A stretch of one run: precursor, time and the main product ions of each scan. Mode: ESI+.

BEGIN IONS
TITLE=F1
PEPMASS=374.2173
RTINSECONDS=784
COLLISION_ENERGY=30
97.0649 79
89.8627 72
88.1120 100
67.9669 75
END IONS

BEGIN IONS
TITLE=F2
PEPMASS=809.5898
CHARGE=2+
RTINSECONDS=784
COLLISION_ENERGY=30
809.5880 53
761.4984 4
751.5072 4
750.5107 42
749.5065 8
637.5172 6
626.5196 51
625.5193 15
604.5426 18
184.0732 100
END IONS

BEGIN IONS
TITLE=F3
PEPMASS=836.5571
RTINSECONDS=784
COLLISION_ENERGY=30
814.8212 5
777.4900 7
184.0731 100
162.9558 19
153.9725 5
104.9953 5
104.0956 5
END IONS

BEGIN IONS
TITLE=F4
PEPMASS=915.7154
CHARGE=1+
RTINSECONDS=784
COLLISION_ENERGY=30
518.3624 6
502.3337 8
342.8138 5
301.0125 10
300.0147 9
290.2877 4
184.0734 100
END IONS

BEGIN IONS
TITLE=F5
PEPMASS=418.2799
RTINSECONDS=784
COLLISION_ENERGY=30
365.3882 81
185.0325 73
146.7028 100
120.8698 97
64.3630 74
57.7390 73
50.3545 86
END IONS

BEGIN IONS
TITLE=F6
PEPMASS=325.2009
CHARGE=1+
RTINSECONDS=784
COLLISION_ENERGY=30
126.4047 85
52.1645 100
END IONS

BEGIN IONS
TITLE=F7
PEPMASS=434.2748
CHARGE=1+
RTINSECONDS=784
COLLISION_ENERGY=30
332.6028 100
278.8288 86
245.3867 96
172.9890 91
63.3450 90
53.2821 90
END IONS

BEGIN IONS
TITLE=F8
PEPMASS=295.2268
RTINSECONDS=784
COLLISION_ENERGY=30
262.4061 97
173.2182 73
125.6677 83
119.4199 100
87.3626 82
78.5732 77
END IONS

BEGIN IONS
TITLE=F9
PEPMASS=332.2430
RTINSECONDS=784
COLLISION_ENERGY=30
195.5024 74
154.1767 72
119.5080 76
97.5740 80
92.1960 71
90.2514 75
75.0847 77
74.5987 70
71.1056 100
END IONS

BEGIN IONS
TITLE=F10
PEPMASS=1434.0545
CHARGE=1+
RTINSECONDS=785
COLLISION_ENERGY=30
766.4371 6
589.5189 100
564.5092 9
563.6114 7
563.5027 88
337.2249 5
306.1048 4
184.0724 6
END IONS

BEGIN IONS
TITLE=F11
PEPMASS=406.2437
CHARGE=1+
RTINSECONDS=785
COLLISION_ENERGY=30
170.2097 84
154.8244 88
136.2568 100
61.3081 88
60.5821 100
END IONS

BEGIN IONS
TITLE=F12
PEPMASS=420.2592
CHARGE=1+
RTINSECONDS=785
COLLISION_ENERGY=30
266.8945 100
132.5790 87
119.9805 93
115.1058 88
67.5653 93
67.2551 90
64.2526 92
END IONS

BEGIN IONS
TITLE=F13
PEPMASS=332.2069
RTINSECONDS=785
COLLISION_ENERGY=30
214.8255 74
169.0865 100
96.8810 82
73.0889 89
END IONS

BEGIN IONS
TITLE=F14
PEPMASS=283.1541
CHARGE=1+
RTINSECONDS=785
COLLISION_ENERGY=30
252.9702 100
206.4632 88
134.7813 75
75.1870 71
70.2384 89
70.2337 90
55.6226 84
END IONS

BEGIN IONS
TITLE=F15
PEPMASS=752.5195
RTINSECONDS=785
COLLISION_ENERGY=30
752.5199 22
709.4743 21
611.4990 73
589.5225 50
444.0293 12
443.8229 12
402.7666 12
235.2683 11
164.0083 100
120.9664 51
109.1018 13
END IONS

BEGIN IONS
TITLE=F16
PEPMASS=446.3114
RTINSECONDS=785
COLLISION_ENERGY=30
303.7655 82
275.9002 100
176.6224 84
125.7214 81
89.3497 88
END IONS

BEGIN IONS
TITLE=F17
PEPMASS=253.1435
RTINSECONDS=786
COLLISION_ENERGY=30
199.7920 94
155.9713 94
118.0045 93
109.1011 90
77.9112 100
67.9300 85
END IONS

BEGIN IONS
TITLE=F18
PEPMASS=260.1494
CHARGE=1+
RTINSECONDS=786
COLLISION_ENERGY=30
166.2860 99
73.7142 97
69.9390 97
51.5268 100
END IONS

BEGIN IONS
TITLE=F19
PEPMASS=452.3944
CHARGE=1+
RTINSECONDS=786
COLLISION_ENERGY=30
298.3104 96
267.6992 93
239.1506 100
192.7912 99
137.9190 89
END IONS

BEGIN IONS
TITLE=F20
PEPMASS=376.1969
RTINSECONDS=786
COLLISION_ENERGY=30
116.8283 100
116.2571 92
103.6481 90
101.0600 84
88.8235 87
87.5905 92
82.3670 94
END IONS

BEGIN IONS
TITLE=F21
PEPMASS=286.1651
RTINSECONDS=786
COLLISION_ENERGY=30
177.8856 100
123.7023 93
104.9333 90
73.3485 92
69.6215 83
END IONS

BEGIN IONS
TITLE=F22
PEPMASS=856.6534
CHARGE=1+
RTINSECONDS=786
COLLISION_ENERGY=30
798.6006 7
184.0733 100
END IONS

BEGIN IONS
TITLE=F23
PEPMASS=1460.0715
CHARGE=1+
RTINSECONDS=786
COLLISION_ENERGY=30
590.5272 10
589.5190 100
184.0737 4
END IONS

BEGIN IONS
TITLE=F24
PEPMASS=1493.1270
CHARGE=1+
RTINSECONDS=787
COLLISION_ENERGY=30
185.0768 16
184.0733 100
END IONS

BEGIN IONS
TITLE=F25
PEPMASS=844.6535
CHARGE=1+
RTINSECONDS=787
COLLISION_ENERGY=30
663.5251 10
185.0770 20
184.0730 100
146.9823 13
END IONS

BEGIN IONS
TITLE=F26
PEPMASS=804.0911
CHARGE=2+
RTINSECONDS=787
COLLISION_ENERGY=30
808.5788 7
637.5205 11
504.3476 8
472.5732 7
185.0785 12
184.0734 100
END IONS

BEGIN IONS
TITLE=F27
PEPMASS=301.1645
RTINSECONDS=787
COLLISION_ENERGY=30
258.4158 100
97.0647 93
62.9522 88
58.1798 91
54.3912 86
END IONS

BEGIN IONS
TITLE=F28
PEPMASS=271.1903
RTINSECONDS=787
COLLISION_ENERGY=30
256.5312 100
110.8064 92
86.2837 99
65.8864 90
58.1021 92
END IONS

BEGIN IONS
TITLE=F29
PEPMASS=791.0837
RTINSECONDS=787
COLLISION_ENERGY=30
187.0820 7
186.0775 36
185.0767 46
184.0732 100
86.0966 8
END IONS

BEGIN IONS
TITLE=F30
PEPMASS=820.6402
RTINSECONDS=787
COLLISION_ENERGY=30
762.5168 6
761.5110 38
638.5264 13
637.5159 76
616.5385 4
615.5341 25
605.5521 4
465.2362 4
185.0773 5
184.0737 22
146.9816 100
86.0962 26
END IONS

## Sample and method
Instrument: Thermo Orbitrap ID-X Tribrid
Method: positive mode lipidomics, C18
Run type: pooled QC
This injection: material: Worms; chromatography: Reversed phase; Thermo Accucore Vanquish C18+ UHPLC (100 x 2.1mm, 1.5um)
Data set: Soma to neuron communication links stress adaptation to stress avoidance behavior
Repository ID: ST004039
